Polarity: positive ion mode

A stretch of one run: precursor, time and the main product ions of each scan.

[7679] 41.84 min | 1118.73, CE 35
524.34 (100), 553.42 (54), 554.51 (42), 910.97 (66), 1008.72 (17), 1077.55 (13), 1101.14 (60)

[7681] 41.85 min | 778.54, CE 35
283.13 (14), 335.20 (6), 337.20 (4), 356.97 (4), 445.27 (4), 500.35 (100), 518.30 (37), 632.02 (11), 640.41 (11), 665.60 (7), 666.46 (18), 679.63 (14), 742.48 (16)

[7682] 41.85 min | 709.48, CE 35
597.37 (100), 691.25 (3)

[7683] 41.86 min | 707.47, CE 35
447.64 (2), 469.25 (7), 479.43 (2), 509.48 (2), 521.44 (3), 577.50 (4), 592.72 (3), 595.59 (100), 609.31 (3), 613.49 (6), 675.45 (4), 689.33 (4)

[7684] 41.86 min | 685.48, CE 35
212.26 (37), 222.96 (32), 279.22 (35), 288.33 (35), 317.38 (44), 412.57 (52), 414.98 (35), 421.39 (50), 573.36 (100), 587.81 (66), 591.56 (74), 592.47 (44), 629.39 (23), 649.44 (24)

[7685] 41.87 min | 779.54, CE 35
327.25 (18), 374.04 (15), 403.78 (15), 500.24 (38), 501.25 (31), 518.16 (36), 519.55 (60), 627.51 (16), 633.77 (15), 667.51 (100), 681.50 (47), 696.90 (27), 743.58 (13), 761.02 (42)

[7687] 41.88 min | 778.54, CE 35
342.83 (10), 371.34 (12), 428.88 (17), 472.84 (28), 484.36 (8), 500.34 (100), 502.89 (12), 518.48 (39), 553.79 (31), 563.65 (23), 579.14 (11), 632.19 (12), 683.42 (16), 759.89 (19)

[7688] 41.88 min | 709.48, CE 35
317.28 (2), 579.32 (2), 596.54 (11), 597.50 (100), 691.33 (2)

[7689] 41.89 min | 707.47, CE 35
503.63 (2), 521.39 (5), 539.35 (2), 577.49 (5), 595.52 (100), 613.57 (7)

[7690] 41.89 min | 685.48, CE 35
220.97 (38), 227.22 (47), 228.46 (29), 235.20 (29), 263.10 (39), 354.28 (81), 373.19 (27), 374.75 (29), 429.35 (47), 540.34 (43), 573.29 (28), 587.61 (100), 591.55 (45), 642.31 (37)

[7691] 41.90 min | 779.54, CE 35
283.39 (15), 417.51 (14), 428.93 (45), 500.35 (100), 501.53 (55), 518.54 (14), 519.22 (85), 573.76 (36), 583.39 (20), 595.74 (26), 596.74 (12), 621.31 (18), 667.53 (81), 761.73 (44)

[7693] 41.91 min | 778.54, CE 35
438.05 (8), 464.16 (9), 491.26 (6), 500.43 (97), 518.25 (100), 575.42 (9), 588.44 (17), 615.74 (6), 641.43 (6), 665.70 (12), 666.37 (57), 680.26 (15), 710.23 (13), 760.42 (21)

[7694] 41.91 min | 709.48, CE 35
597.45 (100), 691.29 (2)

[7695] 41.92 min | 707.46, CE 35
317.36 (3), 595.40 (100), 613.57 (7)

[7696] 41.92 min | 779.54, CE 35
317.37 (5), 346.40 (7), 347.40 (14), 351.22 (8), 500.36 (100), 501.33 (43), 518.18 (53), 519.17 (17), 548.32 (13), 601.69 (6), 607.14 (9), 667.55 (27), 686.15 (9), 705.15 (25)

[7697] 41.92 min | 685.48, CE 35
223.14 (11), 349.01 (27), 406.25 (27), 422.58 (14), 431.18 (22), 473.32 (23), 495.62 (16), 526.26 (25), 573.42 (62), 587.51 (100), 605.70 (36), 628.05 (27), 657.52 (16), 667.16 (67)

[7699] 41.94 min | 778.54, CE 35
236.30 (8), 269.95 (7), 331.35 (9), 441.22 (17), 500.43 (100), 518.31 (54), 561.41 (7), 595.72 (7), 615.57 (12), 621.31 (12), 666.64 (6), 742.67 (14), 759.20 (15), 759.99 (12)

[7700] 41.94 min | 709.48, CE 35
596.56 (13), 597.50 (100)

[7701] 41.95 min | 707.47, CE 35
447.48 (2), 450.99 (2), 521.29 (3), 539.36 (4), 595.45 (100), 609.70 (3), 613.45 (5), 675.58 (3), 689.62 (2)

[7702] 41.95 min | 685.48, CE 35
201.01 (25), 320.36 (30), 359.47 (33), 366.55 (26), 415.37 (23), 455.35 (25), 472.58 (43), 479.13 (30), 513.27 (24), 523.38 (27), 551.24 (46), 569.54 (33), 573.34 (86), 626.36 (100)

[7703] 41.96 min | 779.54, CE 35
299.17 (8), 431.73 (21), 441.44 (10), 500.38 (100), 501.42 (50), 518.28 (100), 523.14 (10), 530.68 (12), 595.61 (42), 636.81 (7), 659.55 (14), 667.29 (62), 681.59 (20), 761.58 (6)

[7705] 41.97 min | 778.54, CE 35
298.16 (16), 330.40 (15), 376.19 (8), 447.16 (9), 495.56 (29), 500.28 (100), 500.91 (12), 518.20 (94), 630.55 (12), 632.16 (20), 665.49 (52), 666.29 (21), 730.59 (11), 742.71 (38)

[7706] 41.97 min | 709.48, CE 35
596.70 (17), 597.49 (100), 691.51 (3)

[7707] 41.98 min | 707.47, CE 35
419.35 (2), 521.62 (3), 539.66 (2), 577.91 (3), 595.56 (100), 613.44 (3), 623.66 (3), 690.80 (2)

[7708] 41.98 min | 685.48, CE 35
214.14 (45), 261.30 (28), 278.91 (46), 317.12 (47), 429.29 (100), 489.68 (29), 513.78 (31), 521.36 (29), 555.75 (38), 573.20 (89), 573.93 (35), 587.56 (68), 638.88 (40), 667.37 (92)

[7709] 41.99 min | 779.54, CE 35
284.38 (7), 322.46 (7), 463.35 (6), 500.38 (100), 501.41 (5), 518.35 (75), 519.45 (17), 540.15 (5), 545.37 (10), 665.48 (6), 667.40 (19), 681.31 (12), 715.60 (15), 761.47 (19)

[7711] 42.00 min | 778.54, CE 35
262.19 (8), 281.31 (11), 357.22 (21), 441.26 (10), 471.50 (36), 500.39 (100), 516.42 (19), 518.27 (97), 520.71 (13), 535.55 (14), 595.40 (24), 666.02 (36), 742.23 (8), 760.11 (47)

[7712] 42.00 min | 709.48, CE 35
561.40 (2), 579.46 (3), 596.97 (40), 597.63 (100), 611.35 (3), 691.30 (4)

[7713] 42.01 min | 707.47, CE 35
317.33 (3), 521.47 (3), 595.44 (100), 613.48 (6)

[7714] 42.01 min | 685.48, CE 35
223.06 (40), 273.31 (36), 279.04 (100), 355.60 (44), 425.38 (33), 429.27 (76), 445.22 (36), 447.11 (62), 508.28 (61), 557.93 (27), 572.92 (28), 587.45 (71), 653.43 (36), 667.30 (76)

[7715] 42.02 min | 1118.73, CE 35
523.53 (28), 524.48 (47), 603.17 (28), 632.25 (37), 782.11 (17), 833.89 (80), 1008.47 (100), 1090.82 (29), 1091.74 (16)

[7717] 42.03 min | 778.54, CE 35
226.50 (9), 357.08 (5), 424.51 (15), 429.92 (7), 453.35 (8), 458.53 (20), 500.42 (100), 518.35 (54), 595.35 (22), 596.01 (8), 656.87 (12), 680.21 (8), 700.45 (9), 760.34 (27)

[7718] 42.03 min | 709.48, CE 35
579.57 (3), 596.87 (26), 597.51 (100), 691.41 (4)

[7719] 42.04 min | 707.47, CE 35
521.41 (3), 559.46 (2), 595.46 (100), 613.53 (5), 689.30 (3)

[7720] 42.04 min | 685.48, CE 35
240.74 (17), 263.47 (13), 267.01 (16), 317.20 (16), 372.94 (17), 415.25 (13), 523.06 (20), 573.49 (100), 587.38 (70), 605.49 (15), 611.91 (13), 658.17 (16), 666.35 (12), 667.09 (55)

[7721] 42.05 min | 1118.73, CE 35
421.22 (34), 524.59 (100), 619.68 (25), 748.36 (10), 877.63 (48), 948.73 (26), 1008.57 (14), 1087.49 (18), 1091.92 (9)

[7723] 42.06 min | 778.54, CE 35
385.41 (8), 389.47 (3), 478.14 (29), 500.26 (70), 502.25 (8), 518.29 (100), 573.91 (15), 666.00 (24), 666.75 (9), 700.27 (4), 742.63 (11), 761.52 (26)

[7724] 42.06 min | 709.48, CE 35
597.49 (100), 611.37 (3), 691.33 (3)

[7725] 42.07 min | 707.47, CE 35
521.45 (4), 559.35 (2), 595.46 (100), 613.53 (7), 689.41 (3)

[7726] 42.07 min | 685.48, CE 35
213.23 (69), 296.48 (26), 399.22 (27), 425.47 (67), 429.77 (25), 446.97 (39), 473.40 (49), 514.42 (74), 573.42 (100), 587.47 (51), 605.40 (48), 637.01 (46), 656.60 (28), 667.48 (50)

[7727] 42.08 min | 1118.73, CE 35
524.15 (13), 587.39 (20), 764.48 (34), 820.10 (22), 835.86 (13), 908.63 (26), 961.36 (13), 962.70 (57), 1057.80 (14), 1072.27 (100), 1086.93 (43), 1090.32 (20), 1091.70 (59), 1100.64 (13)

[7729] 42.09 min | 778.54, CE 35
240.33 (12), 273.02 (5), 321.33 (6), 500.27 (88), 504.47 (12), 518.37 (100), 573.65 (7), 598.32 (7), 657.47 (28), 665.29 (5), 666.59 (12), 667.58 (5), 742.06 (9), 759.43 (26)

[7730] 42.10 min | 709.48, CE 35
596.70 (15), 597.48 (100), 691.33 (3)

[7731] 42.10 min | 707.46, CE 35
447.20 (2), 469.33 (2), 521.50 (4), 577.54 (7), 595.42 (100), 613.45 (6), 689.39 (3)

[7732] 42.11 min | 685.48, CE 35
261.34 (24), 279.38 (38), 331.28 (45), 397.22 (46), 427.61 (44), 447.37 (24), 472.41 (28), 473.22 (30), 541.43 (46), 573.51 (100), 581.48 (71), 587.35 (89), 605.53 (71), 667.11 (56)

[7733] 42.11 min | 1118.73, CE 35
524.21 (56), 588.28 (14), 720.49 (17), 866.62 (11), 980.89 (52), 993.82 (30), 994.45 (100), 1015.80 (27), 1029.48 (44), 1059.04 (40), 1075.62 (36), 1091.80 (8), 1099.73 (55), 1100.65 (22)

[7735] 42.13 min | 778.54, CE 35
305.16 (6), 387.47 (16), 500.41 (100), 518.37 (60), 519.78 (8), 549.80 (17), 553.48 (8), 575.46 (21), 595.65 (19), 637.40 (10), 665.93 (23), 701.28 (21), 715.30 (16), 742.72 (17)

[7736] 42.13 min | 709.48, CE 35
579.39 (3), 596.83 (9), 597.49 (100), 691.39 (3)

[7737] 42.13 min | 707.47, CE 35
521.49 (5), 595.53 (100), 613.65 (7), 689.13 (3)

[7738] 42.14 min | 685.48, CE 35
255.13 (17), 313.54 (25), 373.35 (36), 441.30 (16), 443.45 (41), 573.49 (100), 587.70 (98), 593.37 (35), 605.46 (25), 641.27 (15), 653.08 (25), 654.32 (19), 666.36 (67), 667.20 (48)

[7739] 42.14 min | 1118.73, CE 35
524.39 (15), 650.34 (21), 670.62 (49), 765.79 (40), 915.59 (61), 918.70 (26), 930.90 (39), 1007.65 (29), 1008.39 (45), 1061.08 (58), 1091.55 (100)

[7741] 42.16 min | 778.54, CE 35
289.41 (5), 342.89 (6), 373.17 (10), 493.45 (23), 500.44 (100), 504.13 (16), 507.13 (5), 518.03 (59), 520.60 (6), 595.46 (11), 631.64 (9), 665.62 (35), 666.51 (27), 700.83 (6)

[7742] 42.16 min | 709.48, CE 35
596.65 (19), 597.49 (100), 611.58 (2), 691.30 (3)

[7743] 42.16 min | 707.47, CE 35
351.42 (2), 354.99 (2), 369.38 (2), 503.36 (3), 521.52 (6), 541.27 (3), 559.56 (3), 595.47 (100), 609.37 (4), 613.51 (6), 689.40 (4)

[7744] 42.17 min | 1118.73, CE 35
524.56 (85), 566.27 (100), 736.55 (38), 892.99 (49), 955.24 (34), 1000.46 (52), 1008.70 (41), 1072.28 (33), 1074.66 (51)

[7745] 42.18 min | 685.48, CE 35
215.02 (8), 227.63 (6), 279.33 (6), 291.54 (8), 317.19 (7), 405.28 (10), 429.21 (30), 573.27 (33), 573.88 (8), 587.49 (100), 605.39 (51), 611.10 (6), 627.47 (11), 667.30 (19)

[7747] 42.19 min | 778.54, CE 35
429.16 (6), 466.28 (9), 500.35 (100), 518.34 (46), 549.16 (8), 553.93 (51), 588.34 (13), 594.97 (6), 665.12 (7), 666.42 (8), 705.48 (7), 714.29 (7), 742.24 (27), 760.40 (41)

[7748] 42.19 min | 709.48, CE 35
579.50 (2), 597.38 (100)

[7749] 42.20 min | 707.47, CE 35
539.75 (2), 559.52 (3), 577.52 (6), 595.53 (100), 609.24 (2), 613.54 (7), 689.36 (3)

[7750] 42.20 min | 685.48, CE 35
259.33 (28), 319.13 (16), 405.38 (19), 406.81 (19), 423.34 (18), 429.15 (81), 430.18 (19), 447.52 (17), 473.20 (31), 523.14 (15), 573.21 (100), 587.45 (89), 605.43 (20), 667.03 (38)

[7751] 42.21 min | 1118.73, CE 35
512.37 (43), 516.34 (65), 524.32 (100), 617.46 (9), 620.72 (48), 722.42 (16), 736.43 (40), 798.12 (9), 946.57 (44), 988.04 (21), 1008.85 (51), 1082.17 (43), 1091.73 (59)

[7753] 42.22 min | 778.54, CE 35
318.52 (4), 341.58 (2), 357.38 (9), 500.34 (59), 503.19 (13), 518.26 (100), 593.44 (9), 595.44 (25), 616.74 (7), 665.15 (5), 700.49 (7), 720.45 (12), 722.43 (11), 746.48 (14)

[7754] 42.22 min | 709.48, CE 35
597.46 (100), 691.35 (2)

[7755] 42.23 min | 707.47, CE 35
521.51 (2), 559.38 (2), 595.51 (100), 613.58 (7)

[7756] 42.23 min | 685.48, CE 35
279.13 (91), 314.45 (44), 429.08 (100), 460.64 (43), 471.34 (42), 518.43 (46), 573.39 (95), 587.08 (47), 617.37 (44), 621.54 (45), 626.19 (80), 655.40 (50), 667.34 (83), 675.90 (49)

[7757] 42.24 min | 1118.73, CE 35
521.20 (91), 524.40 (61), 586.37 (22), 801.06 (30), 828.38 (33), 962.27 (22), 985.46 (33), 990.66 (72), 1013.82 (27), 1021.58 (35), 1090.03 (42), 1091.37 (100)

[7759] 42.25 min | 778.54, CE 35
229.35 (21), 299.14 (21), 462.56 (9), 498.31 (12), 500.46 (100), 518.38 (65), 574.54 (10), 589.66 (13), 595.78 (27), 647.47 (24), 742.11 (12), 746.43 (7), 759.84 (19), 760.83 (43)

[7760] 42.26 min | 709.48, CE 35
597.42 (100)

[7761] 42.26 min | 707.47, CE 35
317.37 (2), 503.43 (3), 521.39 (5), 539.46 (2), 577.43 (3), 595.46 (100), 609.61 (3), 613.48 (6), 675.52 (2)

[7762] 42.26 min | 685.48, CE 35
217.01 (19), 261.37 (27), 279.16 (52), 296.87 (26), 391.32 (31), 429.13 (44), 513.56 (21), 555.48 (27), 573.49 (23), 586.97 (100), 587.70 (15), 653.37 (20), 666.85 (23), 667.51 (28)

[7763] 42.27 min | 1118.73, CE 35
465.31 (26), 473.70 (17), 488.23 (32), 695.05 (65), 775.82 (45), 782.36 (18), 907.42 (53), 989.92 (26), 1091.38 (100)

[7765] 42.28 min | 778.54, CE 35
423.46 (6), 441.14 (3), 500.33 (100), 518.39 (24), 654.03 (4), 665.17 (8), 666.62 (16), 760.55 (9)

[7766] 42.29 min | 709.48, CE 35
597.37 (100)

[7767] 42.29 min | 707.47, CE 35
521.49 (2), 577.50 (4), 595.54 (100), 609.54 (3), 613.56 (5), 689.36 (2)

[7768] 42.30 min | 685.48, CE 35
429.15 (74), 430.11 (76), 446.20 (59), 476.55 (57), 523.28 (100), 533.47 (86), 573.19 (53), 584.75 (66), 587.52 (51), 591.64 (50), 626.17 (76), 627.53 (65), 654.55 (100), 668.46 (83)

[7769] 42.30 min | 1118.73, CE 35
524.29 (82), 586.71 (19), 588.06 (54), 623.51 (44), 654.59 (35), 795.37 (34), 880.47 (64), 930.39 (15), 990.63 (12), 1019.91 (40), 1088.77 (15), 1090.54 (100), 1091.86 (21)

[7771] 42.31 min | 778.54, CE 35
217.30 (6), 369.56 (11), 373.05 (7), 500.44 (100), 518.44 (90), 521.04 (13), 532.45 (6), 554.39 (38), 647.05 (15), 661.48 (15), 665.86 (25), 742.96 (7), 760.49 (22), 761.31 (11)

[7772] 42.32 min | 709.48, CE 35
579.35 (2), 596.70 (17), 597.59 (100), 691.27 (2)

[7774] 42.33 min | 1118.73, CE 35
524.69 (51), 578.48 (100), 612.64 (43), 764.38 (50), 812.77 (57), 1075.69 (50)

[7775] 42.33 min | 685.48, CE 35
277.22 (16), 278.90 (8), 373.45 (19), 429.26 (43), 433.09 (24), 463.67 (10), 471.24 (12), 572.65 (8), 573.43 (100), 587.45 (49), 627.90 (23), 628.55 (21), 643.17 (21), 649.37 (12)

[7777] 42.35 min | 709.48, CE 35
597.39 (100), 691.29 (3)

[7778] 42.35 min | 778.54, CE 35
370.49 (8), 409.47 (3), 448.44 (27), 463.52 (8), 469.22 (3), 481.42 (13), 500.39 (81), 518.31 (100), 580.29 (5), 616.61 (20), 620.09 (4), 651.49 (19), 666.48 (17), 759.65 (7)

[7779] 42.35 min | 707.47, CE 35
521.47 (4), 525.71 (2), 539.54 (2), 594.96 (9), 595.57 (100), 609.32 (3), 613.55 (10), 689.36 (4)

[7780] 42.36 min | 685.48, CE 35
279.51 (36), 291.30 (31), 345.10 (35), 362.74 (48), 376.57 (29), 428.95 (72), 445.25 (17), 447.09 (19), 573.60 (87), 587.29 (100), 591.52 (35), 605.38 (28), 625.25 (31), 667.37 (62)

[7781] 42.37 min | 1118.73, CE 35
372.16 (8), 524.36 (19), 654.43 (60), 720.73 (18), 799.83 (21), 914.60 (6), 956.53 (43), 1030.74 (17), 1075.85 (15), 1091.60 (100)

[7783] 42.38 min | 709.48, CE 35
596.68 (17), 597.48 (100)

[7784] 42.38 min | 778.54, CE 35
249.26 (10), 266.09 (4), 280.36 (4), 452.25 (7), 468.19 (7), 500.30 (100), 518.36 (71), 519.06 (12), 536.37 (3), 665.51 (17), 680.20 (21), 734.26 (5), 742.21 (4), 760.43 (32)

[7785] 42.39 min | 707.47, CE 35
355.40 (3), 383.40 (3), 439.45 (3), 521.38 (9), 539.49 (4), 549.81 (2), 559.39 (2), 573.59 (2), 577.69 (5), 595.54 (100), 609.32 (6), 613.57 (12), 689.50 (3)

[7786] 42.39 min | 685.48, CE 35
261.19 (28), 338.73 (28), 405.13 (36), 430.31 (24), 484.30 (31), 505.06 (24), 569.48 (25), 573.46 (86), 582.84 (23), 587.52 (100), 605.19 (29), 621.30 (24), 628.49 (24), 639.67 (29)

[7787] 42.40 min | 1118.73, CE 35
505.28 (35), 540.56 (96), 722.52 (43), 863.42 (50), 956.39 (25), 962.11 (29), 986.16 (59), 1074.38 (100)

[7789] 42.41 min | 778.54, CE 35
268.00 (4), 420.35 (5), 441.25 (8), 500.43 (100), 518.44 (68), 553.03 (5), 583.28 (6), 665.44 (14), 666.44 (16), 720.75 (5), 741.11 (12), 741.95 (16), 749.91 (11), 760.58 (15)
